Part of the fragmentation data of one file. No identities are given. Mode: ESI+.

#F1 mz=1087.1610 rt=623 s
1. m/z 149.045 intensité 53
2. m/z 167.055 intensité 61
3. m/z 207.115 intensité 53
4. m/z 212.158 intensité 49
5. m/z 239.095 intensité 100
6. m/z 274.995 intensité 53
7. m/z 276.844 intensité 48
8. m/z 288.344 intensité 44
9. m/z 350.044 intensité 55
10. m/z 461.950 intensité 65
11. m/z 541.634 intensité 59
12. m/z 789.893 intensité 59
13. m/z 900.757 intensité 61

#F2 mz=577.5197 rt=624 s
1. m/z 57.070 intensité 20
2. m/z 60.948 intensité 17
3. m/z 71.085 intensité 20
4. m/z 83.086 intensité 14
5. m/z 85.101 intensité 17
6. m/z 87.920 intensité 14
7. m/z 95.085 intensité 24
8. m/z 97.101 intensité 17
9. m/z 365.329 intensité 18
10. m/z 577.511 intensité 100

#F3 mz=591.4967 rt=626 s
1. m/z 51.225 intensité 3
2. m/z 65.605 intensité 4
3. m/z 75.272 intensité 4
4. m/z 91.367 intensité 21
5. m/z 96.838 intensité 4
6. m/z 249.493 intensité 4
7. m/z 304.527 intensité 4
8. m/z 335.956 intensité 5
9. m/z 529.330 intensité 5
10. m/z 591.496 intensité 100

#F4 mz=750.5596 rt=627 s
1. m/z 88.112 intensité 100

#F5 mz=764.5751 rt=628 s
1. m/z 102.128 intensité 100
2. m/z 124.963 intensité 4
3. m/z 142.949 intensité 4
4. m/z 258.120 intensité 4
5. m/z 265.798 intensité 4
6. m/z 278.847 intensité 4

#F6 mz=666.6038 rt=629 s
1. m/z 62.033 intensité 80
2. m/z 64.897 intensité 87
3. m/z 160.800 intensité 94
4. m/z 191.838 intensité 100

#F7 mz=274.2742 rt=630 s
1. m/z 106.086 intensité 1
2. m/z 267.273 intensité 1
3. m/z 274.274 intensité 100

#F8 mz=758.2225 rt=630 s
1. m/z 73.047 intensité 9
2. m/z 149.045 intensité 8
3. m/z 167.055 intensité 11
4. m/z 225.044 intensité 8
5. m/z 239.096 intensité 26
6. m/z 281.051 intensité 22
7. m/z 299.061 intensité 100
8. m/z 355.070 intensité 25
9. m/z 359.026 intensité 41
10. m/z 415.035 intensité 20
11. m/z 429.089 intensité 28
12. m/z 503.107 intensité 12
13. m/z 683.337 intensité 7
14. m/z 707.935 intensité 7

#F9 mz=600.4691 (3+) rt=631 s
1. m/z 133.086 intensité 20
2. m/z 164.930 intensité 4
3. m/z 177.112 intensité 9
4. m/z 284.890 intensité 10
5. m/z 382.865 intensité 3
6. m/z 386.837 intensité 28
7. m/z 404.847 intensité 100
8. m/z 415.254 intensité 40
9. m/z 539.528 intensité 3
10. m/z 600.469 intensité 12
11. m/z 782.737 intensité 3
12. m/z 1032.260 intensité 3
13. m/z 1538.952 intensité 3
14. m/z 1724.249 intensité 4

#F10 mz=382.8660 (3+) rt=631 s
1. m/z 91.374 intensité 2
2. m/z 142.948 intensité 7
3. m/z 164.930 intensité 65
4. m/z 244.896 intensité 6
5. m/z 262.907 intensité 20
6. m/z 266.878 intensité 43
7. m/z 284.889 intensité 100
8. m/z 346.842 intensité 4
9. m/z 364.855 intensité 5
10. m/z 382.865 intensité 2

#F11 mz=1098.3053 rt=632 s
1. m/z 121.948 intensité 75
2. m/z 355.001 intensité 100
3. m/z 385.452 intensité 79
4. m/z 513.250 intensité 76
5. m/z 547.953 intensité 76

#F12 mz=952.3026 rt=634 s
1. m/z 237.079 intensité 100
2. m/z 311.098 intensité 5
3. m/z 538.277 intensité 3
4. m/z 670.695 intensité 3

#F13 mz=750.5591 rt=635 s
1. m/z 88.112 intensité 100
2. m/z 341.782 intensité 2

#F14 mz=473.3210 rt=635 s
1. m/z 59.061 intensité 4
2. m/z 98.977 intensité 2
3. m/z 106.081 intensité 2
4. m/z 369.384 intensité 2
5. m/z 473.320 intensité 100

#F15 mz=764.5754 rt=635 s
1. m/z 86.076 intensité 3
2. m/z 90.073 intensité 4
3. m/z 102.128 intensité 100
4. m/z 118.086 intensité 3
5. m/z 129.871 intensité 4
6. m/z 130.163 intensité 4
7. m/z 672.190 intensité 5

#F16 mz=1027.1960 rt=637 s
1. m/z 73.047 intensité 100
2. m/z 91.057 intensité 65
3. m/z 113.080 intensité 50
4. m/z 125.115 intensité 55
5. m/z 149.045 intensité 67
6. m/z 150.051 intensité 54
7. m/z 197.832 intensité 57
8. m/z 221.084 intensité 57
9. m/z 239.093 intensité 52
10. m/z 404.820 intensité 59
11. m/z 500.123 intensité 56
12. m/z 531.184 intensité 57
13. m/z 597.193 intensité 52
14. m/z 715.706 intensité 70

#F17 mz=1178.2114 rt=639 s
1. m/z 117.055 intensité 27
2. m/z 149.045 intensité 51
3. m/z 167.055 intensité 40
4. m/z 239.095 intensité 100
5. m/z 456.291 intensité 31
6. m/z 460.950 intensité 27
7. m/z 790.877 intensité 52
8. m/z 804.937 intensité 39
9. m/z 878.956 intensité 33
10. m/z 967.019 intensité 29

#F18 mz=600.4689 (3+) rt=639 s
1. m/z 133.086 intensité 15
2. m/z 177.112 intensité 6
3. m/z 257.220 intensité 2
4. m/z 284.888 intensité 9
5. m/z 329.972 intensité 2
6. m/z 386.837 intensité 31
7. m/z 404.848 intensité 100
8. m/z 415.254 intensité 31
9. m/z 423.399 intensité 3
10. m/z 502.825 intensité 5
11. m/z 600.468 intensité 4
12. m/z 1414.666 intensité 3
13. m/z 1443.274 intensité 4
14. m/z 1463.774 intensité 3

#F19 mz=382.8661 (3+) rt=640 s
1. m/z 142.948 intensité 8
2. m/z 164.930 intensité 66
3. m/z 244.896 intensité 6
4. m/z 262.907 intensité 21
5. m/z 266.878 intensité 44
6. m/z 284.889 intensité 100
7. m/z 346.843 intensité 4
8. m/z 364.856 intensité 6
9. m/z 382.866 intensité 4

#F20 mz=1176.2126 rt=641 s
1. m/z 149.045 intensité 66
2. m/z 167.056 intensité 39
3. m/z 239.095 intensité 91
4. m/z 286.334 intensité 19
5. m/z 355.070 intensité 22
6. m/z 359.027 intensité 20
7. m/z 437.449 intensité 17
8. m/z 534.968 intensité 77
9. m/z 668.952 intensité 60
10. m/z 742.966 intensité 31
11. m/z 788.880 intensité 100
12. m/z 802.933 intensité 33
13. m/z 876.948 intensité 85
14. m/z 965.031 intensité 21

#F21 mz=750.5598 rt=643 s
1. m/z 88.112 intensité 100

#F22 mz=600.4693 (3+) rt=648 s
1. m/z 133.086 intensité 21
2. m/z 177.112 intensité 12
3. m/z 284.888 intensité 11
4. m/z 326.242 intensité 3
5. m/z 368.827 intensité 4
6. m/z 386.836 intensité 30
7. m/z 404.847 intensité 100
8. m/z 415.255 intensité 40
9. m/z 417.427 intensité 3
10. m/z 600.475 intensité 7
11. m/z 884.875 intensité 4
12. m/z 938.274 intensité 4
13. m/z 1667.274 intensité 5
14. m/z 1723.206 intensité 5

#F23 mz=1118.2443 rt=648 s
1. m/z 148.840 intensité 47
2. m/z 149.045 intensité 94
3. m/z 239.095 intensité 100
4. m/z 240.094 intensité 75
5. m/z 245.962 intensité 49
6. m/z 269.982 intensité 49
7. m/z 299.061 intensité 54
8. m/z 388.726 intensité 50
9. m/z 489.784 intensité 68
10. m/z 530.316 intensité 46
11. m/z 541.194 intensité 58
12. m/z 730.922 intensité 65
13. m/z 744.971 intensité 55
14. m/z 818.990 intensité 61

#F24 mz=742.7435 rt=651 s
1. m/z 59.049 intensité 11
2. m/z 212.794 intensité 11
3. m/z 310.142 intensité 10
4. m/z 426.831 intensité 11
5. m/z 510.767 intensité 45
6. m/z 528.781 intensité 100
7. m/z 543.016 intensité 9
8. m/z 546.788 intensité 67

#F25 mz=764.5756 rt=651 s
1. m/z 76.805 intensité 4
2. m/z 86.383 intensité 4
3. m/z 87.337 intensité 4
4. m/z 88.112 intensité 29
5. m/z 99.164 intensité 4
6. m/z 102.128 intensité 100
7. m/z 102.841 intensité 4
8. m/z 107.524 intensité 4
9. m/z 112.855 intensité 5
10. m/z 155.640 intensité 5
11. m/z 172.259 intensité 5
12. m/z 174.254 intensité 4
13. m/z 201.354 intensité 5

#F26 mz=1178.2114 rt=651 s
1. m/z 90.892 intensité 19
2. m/z 95.009 intensité 18
3. m/z 101.892 intensité 19
4. m/z 149.045 intensité 95
5. m/z 190.149 intensité 19
6. m/z 221.084 intensité 23
7. m/z 239.095 intensité 84
8. m/z 438.706 intensité 23
9. m/z 475.004 intensité 26
10. m/z 534.971 intensité 25
11. m/z 744.976 intensité 33
12. m/z 789.891 intensité 27
13. m/z 790.883 intensité 100
14. m/z 878.948 intensité 36

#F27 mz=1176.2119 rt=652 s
1. m/z 149.045 intensité 23
2. m/z 167.056 intensité 25
3. m/z 239.094 intensité 92
4. m/z 299.061 intensité 23
5. m/z 359.030 intensité 23
6. m/z 400.986 intensité 39
7. m/z 418.995 intensité 25
8. m/z 460.950 intensité 21
9. m/z 534.973 intensité 54
10. m/z 668.950 intensité 46
11. m/z 742.975 intensité 55
12. m/z 788.891 intensité 100
13. m/z 802.928 intensité 53
14. m/z 876.961 intensité 81

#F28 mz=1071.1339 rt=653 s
1. m/z 114.964 intensité 73
2. m/z 176.210 intensité 83
3. m/z 199.219 intensité 73
4. m/z 229.891 intensité 86
5. m/z 351.227 intensité 78
6. m/z 535.566 intensité 79
7. m/z 598.789 intensité 92
8. m/z 843.383 intensité 100
9. m/z 900.712 intensité 91

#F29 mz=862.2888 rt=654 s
1. m/z 237.079 intensité 100
2. m/z 311.099 intensité 8
3. m/z 335.396 intensité 2

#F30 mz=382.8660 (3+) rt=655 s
1. m/z 142.948 intensité 9
2. m/z 164.930 intensité 68
3. m/z 244.897 intensité 8
4. m/z 262.907 intensité 17
5. m/z 266.878 intensité 44
6. m/z 284.889 intensité 100
7. m/z 346.845 intensité 5
8. m/z 364.854 intensité 5
9. m/z 382.865 intensité 3

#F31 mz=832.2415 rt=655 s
1. m/z 73.047 intensité 12
2. m/z 149.045 intensité 11
3. m/z 167.055 intensité 7
4. m/z 221.084 intensité 12
5. m/z 225.043 intensité 7
6. m/z 239.095 intensité 27
7. m/z 281.051 intensité 13
8. m/z 285.010 intensité 8
9. m/z 299.062 intensité 48
10. m/z 341.017 intensité 7
11. m/z 355.070 intensité 100
12. m/z 359.029 intensité 17
13. m/z 415.036 intensité 14
14. m/z 429.089 intensité 9

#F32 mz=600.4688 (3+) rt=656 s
1. m/z 133.086 intensité 15
2. m/z 164.930 intensité 3
3. m/z 174.520 intensité 2
4. m/z 177.112 intensité 9
5. m/z 266.880 intensité 2
6. m/z 274.679 intensité 2
7. m/z 284.889 intensité 4
8. m/z 368.824 intensité 3
9. m/z 386.837 intensité 32
10. m/z 404.848 intensité 100
11. m/z 415.254 intensité 33
12. m/z 502.827 intensité 4
13. m/z 600.471 intensité 11
14. m/z 1102.806 intensité 3

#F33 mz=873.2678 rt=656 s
1. m/z 75.106 intensité 80
2. m/z 82.926 intensité 74
3. m/z 443.233 intensité 96
4. m/z 723.877 intensité 100

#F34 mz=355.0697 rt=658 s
1. m/z 73.047 intensité 59
2. m/z 91.057 intensité 25
3. m/z 103.075 intensité 20
4. m/z 104.079 intensité 5
5. m/z 256.890 intensité 2
6. m/z 266.999 intensité 5
7. m/z 268.979 intensité 2
8. m/z 274.902 intensité 3
9. m/z 285.010 intensité 65
10. m/z 355.070 intensité 100

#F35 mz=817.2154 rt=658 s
1. m/z 81.003 intensité 72
2. m/z 130.030 intensité 78
3. m/z 204.238 intensité 100
4. m/z 206.107 intensité 83
5. m/z 293.253 intensité 73

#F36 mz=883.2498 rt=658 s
1. m/z 69.045 intensité 100
2. m/z 154.039 intensité 3
3. m/z 162.030 intensité 3
4. m/z 182.858 intensité 3
5. m/z 209.844 intensité 4
6. m/z 219.208 intensité 3
7. m/z 501.971 intensité 4

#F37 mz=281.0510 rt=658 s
1. m/z 73.047 intensité 2
2. m/z 107.930 intensité 1
3. m/z 149.023 intensité 4
4. m/z 150.026 intensité 2
5. m/z 151.028 intensité 2
6. m/z 221.084 intensité 23
7. m/z 239.095 intensité 46
8. m/z 239.240 intensité 2
9. m/z 241.044 intensité 1
10. m/z 246.073 intensité 2
11. m/z 265.019 intensité 7
12. m/z 266.999 intensité 4
13. m/z 281.051 intensité 100

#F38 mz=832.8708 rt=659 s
1. m/z 73.047 intensité 17
2. m/z 149.045 intensité 14
3. m/z 221.084 intensité 18
4. m/z 225.043 intensité 11
5. m/z 239.095 intensité 29
6. m/z 281.051 intensité 13
7. m/z 285.009 intensité 12
8. m/z 299.062 intensité 48
9. m/z 300.062 intensité 12
10. m/z 355.070 intensité 100
11. m/z 356.070 intensité 36
12. m/z 359.028 intensité 16
13. m/z 415.036 intensité 14
14. m/z 429.089 intensité 9

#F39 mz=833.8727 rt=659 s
1. m/z 73.047 intensité 27
2. m/z 149.045 intensité 21
3. m/z 221.084 intensité 23
4. m/z 225.043 intensité 14
5. m/z 239.095 intensité 33
6. m/z 281.051 intensité 17
7. m/z 285.009 intensité 14
8. m/z 299.062 intensité 54
9. m/z 300.062 intensité 21
10. m/z 301.059 intensité 13
11. m/z 355.070 intensité 100
12. m/z 356.070 intensité 64
13. m/z 357.068 intensité 38
14. m/z 359.028 intensité 16

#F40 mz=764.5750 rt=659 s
1. m/z 88.112 intensité 4
2. m/z 102.128 intensité 100
3. m/z 165.931 intensité 4
4. m/z 686.457 intensité 5
5. m/z 758.786 intensité 4

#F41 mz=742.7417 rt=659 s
1. m/z 124.045 intensité 11
2. m/z 317.201 intensité 10
3. m/z 318.001 intensité 10
4. m/z 330.832 intensité 11
5. m/z 408.821 intensité 12
6. m/z 510.769 intensité 50
7. m/z 528.777 intensité 100
8. m/z 546.790 intensité 71

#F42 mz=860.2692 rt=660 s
1. m/z 428.658 intensité 98
2. m/z 670.216 intensité 95
3. m/z 780.021 intensité 100
4. m/z 791.019 intensité 100

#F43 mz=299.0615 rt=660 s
1. m/z 74.982 intensité 2
2. m/z 164.007 intensité 2
3. m/z 236.911 intensité 2
4. m/z 281.050 intensité 15
5. m/z 299.062 intensité 100

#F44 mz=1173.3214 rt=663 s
1. m/z 81.945 intensité 78
2. m/z 122.075 intensité 100
3. m/z 139.918 intensité 88
4. m/z 183.842 intensité 96
5. m/z 369.090 intensité 98

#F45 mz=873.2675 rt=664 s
1. m/z 143.038 intensité 72
2. m/z 288.691 intensité 90
3. m/z 296.152 intensité 91
4. m/z 333.932 intensité 93
5. m/z 365.130 intensité 79
6. m/z 793.520 intensité 100
7. m/z 854.833 intensité 100

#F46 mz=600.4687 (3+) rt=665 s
1. m/z 133.086 intensité 16
2. m/z 164.930 intensité 4
3. m/z 177.112 intensité 9
4. m/z 284.891 intensité 3
5. m/z 382.868 intensité 3
6. m/z 386.837 intensité 33
7. m/z 404.847 intensité 100
8. m/z 415.254 intensité 34
9. m/z 502.825 intensité 3
10. m/z 600.472 intensité 12
11. m/z 899.386 intensité 3
12. m/z 958.499 intensité 3
13. m/z 1528.528 intensité 3
14. m/z 1650.047 intensité 3

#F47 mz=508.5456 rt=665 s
1. m/z 60.307 intensité 2
2. m/z 120.717 intensité 2
3. m/z 271.188 intensité 2
4. m/z 271.472 intensité 2
5. m/z 383.536 intensité 2
6. m/z 508.546 intensité 100

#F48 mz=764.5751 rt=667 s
1. m/z 63.445 intensité 4
2. m/z 64.120 intensité 4
3. m/z 65.555 intensité 4
4. m/z 88.112 intensité 5
5. m/z 102.128 intensité 100

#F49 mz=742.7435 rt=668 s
1. m/z 59.049 intensité 9
2. m/z 180.102 intensité 10
3. m/z 426.828 intensité 12
4. m/z 441.055 intensité 10
5. m/z 510.766 intensité 57
6. m/z 519.190 intensité 11
7. m/z 528.779 intensité 100
8. m/z 546.791 intensité 93
9. m/z 728.714 intensité 10

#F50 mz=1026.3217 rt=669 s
1. m/z 74.911 intensité 4
2. m/z 181.072 intensité 4
3. m/z 237.079 intensité 100
4. m/z 262.710 intensité 3
5. m/z 311.097 intensité 5
6. m/z 749.917 intensité 4

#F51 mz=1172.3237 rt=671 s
1. m/z 83.906 intensité 76
2. m/z 275.339 intensité 93
3. m/z 477.854 intensité 100
4. m/z 601.663 intensité 96

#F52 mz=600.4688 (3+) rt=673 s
1. m/z 133.086 intensité 19
2. m/z 177.112 intensité 5
3. m/z 283.390 intensité 2
4. m/z 284.889 intensité 11
5. m/z 309.190 intensité 2
6. m/z 386.837 intensité 30
7. m/z 404.847 intensité 100
8. m/z 415.255 intensité 33
9. m/z 498.680 intensité 2
10. m/z 502.819 intensité 4
11. m/z 565.148 intensité 3
12. m/z 600.470 intensité 9
13. m/z 1741.802 intensité 4

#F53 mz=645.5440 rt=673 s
1. m/z 83.092 intensité 4
2. m/z 89.059 intensité 5
3. m/z 133.086 intensité 8
4. m/z 174.028 intensité 3
5. m/z 198.766 intensité 4
6. m/z 237.030 intensité 3
7. m/z 280.279 intensité 3
8. m/z 336.220 intensité 4
9. m/z 344.205 intensité 3
10. m/z 382.869 intensité 3
11. m/z 479.652 intensité 4
12. m/z 539.767 intensité 4
13. m/z 645.544 intensité 100

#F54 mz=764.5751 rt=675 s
1. m/z 59.049 intensité 4
2. m/z 82.029 intensité 3
3. m/z 102.128 intensité 100
4. m/z 150.018 intensité 3
5. m/z 151.164 intensité 3
6. m/z 279.981 intensité 4
7. m/z 555.131 intensité 4
8. m/z 561.142 intensité 4
9. m/z 707.907 intensité 4
10. m/z 717.161 intensité 4

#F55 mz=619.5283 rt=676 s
1. m/z 115.867 intensité 5
2. m/z 138.918 intensité 5
3. m/z 201.888 intensité 5
4. m/z 221.202 intensité 7
5. m/z 287.742 intensité 6
6. m/z 313.251 intensité 6
7. m/z 430.251 intensité 6
8. m/z 434.951 intensité 6
9. m/z 571.251 intensité 7
10. m/z 614.512 intensité 8
11. m/z 619.529 intensité 100

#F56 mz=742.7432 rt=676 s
1. m/z 59.049 intensité 8
2. m/z 113.136 intensité 8
3. m/z 127.128 intensité 8
4. m/z 334.869 intensité 9
5. m/z 358.233 intensité 9
6. m/z 510.765 intensité 35
7. m/z 528.777 intensité 100
8. m/z 546.788 intensité 73
9. m/z 575.833 intensité 10

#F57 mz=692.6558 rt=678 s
1. m/z 60.045 intensité 100
2. m/z 263.237 intensité 11
3. m/z 280.266 intensité 67
4. m/z 308.295 intensité 12
5. m/z 347.328 intensité 10
6. m/z 426.391 intensité 13
7. m/z 430.498 intensité 10
8. m/z 597.471 intensité 14

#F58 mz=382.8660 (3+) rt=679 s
1. m/z 142.948 intensité 7
2. m/z 164.930 intensité 65
3. m/z 244.896 intensité 6
4. m/z 262.907 intensité 17
5. m/z 266.878 intensité 43
6. m/z 284.889 intensité 100
7. m/z 346.844 intensité 4
8. m/z 364.855 intensité 6
9. m/z 382.866 intensité 3

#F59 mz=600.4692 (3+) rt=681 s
1. m/z 133.086 intensité 18
2. m/z 164.930 intensité 4
3. m/z 177.112 intensité 5
4. m/z 284.889 intensité 4
5. m/z 322.071 intensité 2
6. m/z 368.828 intensité 4
7. m/z 386.837 intensité 28
8. m/z 404.848 intensité 100
9. m/z 415.254 intensité 31
10. m/z 502.828 intensité 4
11. m/z 600.469 intensité 9
12. m/z 699.999 intensité 3
13. m/z 1091.812 intensité 3
14. m/z 1673.495 intensité 4

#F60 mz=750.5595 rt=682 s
1. m/z 88.112 intensité 100
2. m/z 709.377 intensité 3

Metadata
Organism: Homo sapiens
MS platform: Thermo Q Exactive Orbitrap
Sample: method: positive polarity, reversed-phase C18; material: LNCaP AI cells; extract: butanol-methanol (1:1); chromatography: Reversed phase; Acquity CSH C18 (100 x 2.1mm, 1.7um)
Project: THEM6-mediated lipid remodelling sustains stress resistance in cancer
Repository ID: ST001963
